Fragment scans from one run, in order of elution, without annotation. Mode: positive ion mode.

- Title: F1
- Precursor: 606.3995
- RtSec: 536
#Peak m/z  RA
133.0865  2
283.2658  2
359.2265  1
603.4456  17
604.3921  2
604.4470  7
606.4003  100

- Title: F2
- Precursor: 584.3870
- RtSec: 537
#Peak m/z  RA
89.0638  1
144.0781  2
189.1069  1
255.1194  1
327.1428  1
377.2188  1
558.0199  1
581.2797  2
581.4003  2
582.4153  1
582.6328  1
584.3864  100

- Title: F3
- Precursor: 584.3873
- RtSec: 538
#Peak m/z  RA
140.0680  1
267.1214  2
558.0242  2
581.3576  3
582.3828  1
584.3863  100

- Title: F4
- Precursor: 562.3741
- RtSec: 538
#Peak m/z  RA
81.0728  1
133.0863  2
281.2956  2
282.2863  13
283.2840  2
299.3036  3
309.3253  3
310.3131  9
311.3167  2
327.3419  3
559.3636  2
559.4237  12
559.5160  2
560.1310  1
560.3658  1
560.4264  5
562.3730  100

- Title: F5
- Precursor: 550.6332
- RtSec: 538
#Peak m/z  RA
177.0932  1
237.1130  1
283.1199  1
298.3546  2
313.2066  1
331.2200  2
359.2233  1
449.2581  2
463.3562  1
477.2470  2
547.3713  2
550.6327  100

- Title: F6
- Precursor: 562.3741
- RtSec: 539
#Peak m/z  RA
89.0583  1
181.0890  1
193.0878  2
251.1272  1
281.2993  3
282.2837  16
283.2834  3
299.3061  3
309.3304  3
310.3151  20
311.3209  2
327.3387  4
559.1339  10
559.4240  12
560.1365  9
560.4236  6
562.3720  100

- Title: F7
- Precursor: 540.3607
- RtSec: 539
#Peak m/z  RA
89.0607  3
133.0860  2
144.0755  3
185.1201  2
223.0900  2
225.0436  4
282.2801  2
285.0134  6
301.0634  2
311.2945  2
355.0691  5
356.0761  5
359.0375  2
537.2883  2
537.3480  5
538.3488  3
538.5900  3
540.3601  100

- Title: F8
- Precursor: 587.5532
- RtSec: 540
#Peak m/z  RA
309.2763  3
531.3289  6
558.0231  3
584.3879  38
584.8897  31
585.3423  3
585.3959  16
585.8923  4
586.0513  3
587.5538  100

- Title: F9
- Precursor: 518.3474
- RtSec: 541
#Peak m/z  RA
128.9532  3
181.0863  3
515.3931  18
516.3960  10
518.3445  100

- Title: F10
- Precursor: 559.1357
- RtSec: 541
#Peak m/z  RA
193.0827  4
225.0353  5
313.2740  6
357.0761  6
411.3655  4
421.2917  4
559.1345  100

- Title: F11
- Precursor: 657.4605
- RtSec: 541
#Peak m/z  RA
654.4539  3
655.4157  5
657.4611  100

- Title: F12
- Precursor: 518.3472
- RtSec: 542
#Peak m/z  RA
149.0463  3
211.0938  4
313.2803  4
515.3479  4
515.3949  12
516.3422  4
516.3871  4
518.3466  100

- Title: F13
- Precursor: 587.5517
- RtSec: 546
#Peak m/z  RA
181.0853  4
558.0263  4
585.3617  2
585.4297  2
587.5536  100

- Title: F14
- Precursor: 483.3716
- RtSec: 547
#Peak m/z  RA
80.9473  6
83.0859  5
85.1011  5
97.1029  10
107.0833  5
109.1002  4
123.0432  10
125.0977  22
153.0971  6
171.1037  16
172.1087  5
189.1124  8
221.2317  5
227.1278  9
481.2619  6
481.3526  100
483.3719  28

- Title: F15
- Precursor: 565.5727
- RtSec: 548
#Peak m/z  RA
90.9784  4
93.0683  5
123.0417  7
149.1353  5
247.2410  5
265.2552  8
267.2711  5
281.3004  12
282.2815  91
283.2839  21
299.3066  26
300.3108  6
309.3312  15
310.3138  100
311.3186  23
327.3343  17
328.3397  8
563.3005  4
563.4001  4
565.5677  9

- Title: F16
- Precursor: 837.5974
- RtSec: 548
#Peak m/z  RA
327.2248  5
545.3459  8
546.3439  6
834.5959  5
835.5378  12
835.5905  8
837.5980  100

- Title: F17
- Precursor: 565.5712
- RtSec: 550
#Peak m/z  RA
137.0594  6
237.1146  5
267.2706  6
281.2993  31
282.2810  90
283.2837  17
299.3069  21
309.3313  16
310.3138  100
311.3206  21
312.3272  7
327.3403  15
328.3419  5
563.3865  10
565.5716  11

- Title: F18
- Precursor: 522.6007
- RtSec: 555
#Peak m/z  RA
177.0897  3
239.0936  3
295.1603  4
481.2480  5
520.3573  3
522.6032  100

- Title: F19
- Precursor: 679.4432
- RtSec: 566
#Peak m/z  RA
197.0799  8
227.1284  5
423.2095  13
483.3666  4
491.3387  14
505.3525  9
506.3643  4
677.4272  16
677.4877  13
679.4471  100

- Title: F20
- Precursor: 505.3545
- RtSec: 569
#Peak m/z  RA
123.0829  5
184.8921  8
387.2515  22
388.2539  10
503.2895  5
503.3305  9
505.3531  100

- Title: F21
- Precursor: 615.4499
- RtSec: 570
#Peak m/z  RA
123.0436  8
193.0856  7
216.9264  6
283.2726  6
387.2533  13
388.2548  7
425.3574  5
613.3582  6
613.4196  6
615.4465  100

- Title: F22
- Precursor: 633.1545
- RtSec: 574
#Peak m/z  RA
73.0471  2
207.0316  1
209.0767  1
223.0640  3
224.0654  2
225.0604  2
251.1347  1
281.0520  1
285.0082  3
287.0115  2
299.0668  1
300.0690  2
301.0640  2
343.0142  2
355.0733  3
356.0736  5
357.0716  8
358.0753  2
361.0280  3
373.0958  2
631.4340  3
633.1547  100

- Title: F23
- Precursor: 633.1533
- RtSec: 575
#Peak m/z  RA
123.0418  1
149.0462  2
223.0663  4
224.0708  3
225.0536  3
266.9965  2
267.9980  1
269.0022  2
283.0493  2
283.2686  2
284.0550  1
285.0072  3
286.0150  3
287.0098  3
299.0587  2
301.0622  4
311.2956  2
333.1871  1
355.0729  6
356.0742  5
357.0745  7
358.0751  3
359.0615  2
432.0991  2
630.4305  2
631.3528  2
631.4250  2
633.1543  100

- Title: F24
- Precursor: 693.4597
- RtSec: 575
#Peak m/z  RA
80.9484  4
120.0880  3
197.0772  3
200.9542  3
209.0799  3
211.0963  9
216.9249  5
226.9486  3
311.2971  5
437.2168  7
438.2253  4
505.3553  22
506.3606  6
633.1521  7
635.1558  4
690.4614  7
690.5220  3
691.4991  19
693.4608  100

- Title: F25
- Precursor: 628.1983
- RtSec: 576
#Peak m/z  RA
91.0607  7
149.0464  10
167.0548  11
207.0345  6
223.0658  44
224.0670  6
225.0462  19
267.0026  16
267.9992  15
281.0521  19
282.0569  14
285.0129  30
286.0134  7
287.0110  7
297.0839  16
299.0623  31
300.0662  16
301.0623  8
303.0236  6
341.0183  12
342.0195  10
355.0718  100
356.0732  27
357.0703  16
359.0323  21
360.0269  5
371.1051  22
372.1007  7
429.0925  14
625.0388  10
625.3852  7
625.4493  5
626.2974  5

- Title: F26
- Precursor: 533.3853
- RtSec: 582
#Peak m/z  RA
64.9776  4
162.9100  4
184.8914  8
195.1038  4
251.1253  11
277.1442  4
531.3812  11
531.4380  4
533.3854  100

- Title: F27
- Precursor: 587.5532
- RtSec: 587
#Peak m/z  RA
109.1038  3
123.0421  3
184.8898  7
333.1685  6
344.7686  4
558.0241  6
586.0530  4
587.5523  100

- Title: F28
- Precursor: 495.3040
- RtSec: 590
#Peak m/z  RA
81.0711  2
184.8879  6
270.3229  2
277.1076  2
327.2297  2
493.2178  3
493.3037  4
495.3024  100

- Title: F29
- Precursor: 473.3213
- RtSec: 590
#Peak m/z  RA
80.9511  5
82.9465  5
123.0438  5
184.8911  9
242.8528  6
249.0670  22
305.1354  43
306.1377  16
307.1098  6
349.2026  5
361.1951  100
362.1943  25
363.2005  5
417.2604  16
418.2599  7
471.3635  9

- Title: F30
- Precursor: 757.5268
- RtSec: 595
#Peak m/z  RA
140.0698  7
227.1282  10
284.8155  13
754.4944  8
755.4614  13
755.5467  6
757.5225  100

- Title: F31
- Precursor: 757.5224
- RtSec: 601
#Peak m/z  RA
175.1333  6
184.8910  6
381.1877  5
446.7213  6
474.2673  6
757.5211  100

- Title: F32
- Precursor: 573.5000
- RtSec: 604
#Peak m/z  RA
80.9502  6
123.0422  9
184.8917  5
242.8485  5
317.1733  8
570.4591  5
571.3848  5
571.4756  9
573.4985  100

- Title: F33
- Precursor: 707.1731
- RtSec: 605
#Peak m/z  RA
184.8918  2
223.0660  3
225.0471  1
255.1301  2
285.0125  1
299.0649  3
300.0611  2
301.0629  3
342.0189  1
343.0184  1
355.0691  4
357.0692  7
358.0701  2
359.0274  1
359.0693  1
360.0384  2
361.0299  1
371.1010  2
373.1017  2
374.0998  1
375.0874  1
414.3110  2
429.0931  3
647.4814  2
704.5114  2
705.5128  4
707.1725  100

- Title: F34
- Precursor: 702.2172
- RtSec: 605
#Peak m/z  RA
73.0468  5
147.0650  6
149.0465  9
167.0545  8
184.8893  8
197.0791  7
217.0780  4
223.0651  37
224.0638  7
225.0489  7
253.1079  4
267.0005  8
281.0533  17
285.0139  18
286.0103  5
297.0858  11
299.0656  28
300.0624  10
341.0211  18
342.0218  5
355.0715  100
356.0714  39
357.0722  15
358.0728  4
359.0324  37
360.0346  7
361.0357  14
371.1040  17
372.1041  8
429.0891  16
430.0881  6
431.0819  4
445.1237  5
699.4774  7
699.5604  5
700.5101  5

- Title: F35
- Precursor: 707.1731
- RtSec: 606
#Peak m/z  RA
80.9474  1
167.0616  1
184.8913  2
190.9023  1
193.0824  1
223.0660  1
224.0652  1
225.0542  3
226.0437  1
281.0573  2
285.0121  2
287.0100  2
299.0636  2
301.0624  3
339.2742  1
343.0191  1
344.0221  1
355.0729  5
356.0714  4
357.0722  6
358.0779  2
359.0308  2
360.0309  2
361.0228  2
371.1046  2
373.1056  4
414.2953  1
428.2807  1
430.0929  2
431.0965  3
703.4824  3
704.5164  2
705.4857  4
707.1723  100

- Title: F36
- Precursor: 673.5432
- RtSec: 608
#Peak m/z  RA
101.0616  5
121.1030  4
123.0419  4
125.0961  9
145.1026  9
149.1345  8
184.8877  7
189.1129  4
201.1662  5
215.1807  10
227.1326  9
233.1592  4
245.1567  14
255.1745  8
265.2566  7
279.2324  6
284.8170  8
309.2601  36
310.2625  11
337.2554  22
338.2584  5
342.7743  11
355.2657  100
356.2698  30
357.2765  5
358.2791  4
373.2735  5
387.2384  5
671.4869  9

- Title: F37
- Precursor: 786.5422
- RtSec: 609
#Peak m/z  RA
184.8908  3
227.1285  4
249.1098  3
284.8227  4
311.1520  3
442.2993  3
783.5283  4
784.5596  3
786.5438  100

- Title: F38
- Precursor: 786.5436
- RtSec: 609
#Peak m/z  RA
117.0920  3
123.0406  4
197.0734  3
273.1127  2
284.8136  10
342.7705  3
346.7841  3
783.5790  2
784.5491  2
786.5417  100

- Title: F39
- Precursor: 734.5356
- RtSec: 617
#Peak m/z  RA
184.8961  3
434.2733  3
452.2803  5
454.2973  9
455.2979  7
552.5423  4
731.4938  4
732.5202  100
734.5302  28

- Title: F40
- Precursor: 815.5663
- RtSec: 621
#Peak m/z  RA
352.8138  2
754.5001  5
756.5290  4
813.5731  3
815.5609  100

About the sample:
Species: Homo sapiens
MS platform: maXis
Preparation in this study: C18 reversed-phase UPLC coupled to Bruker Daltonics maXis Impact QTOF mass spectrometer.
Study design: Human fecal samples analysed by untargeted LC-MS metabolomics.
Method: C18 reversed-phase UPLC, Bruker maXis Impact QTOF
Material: feces
Dataset: ONR - Human- QTOF
Keywords: human, fecal
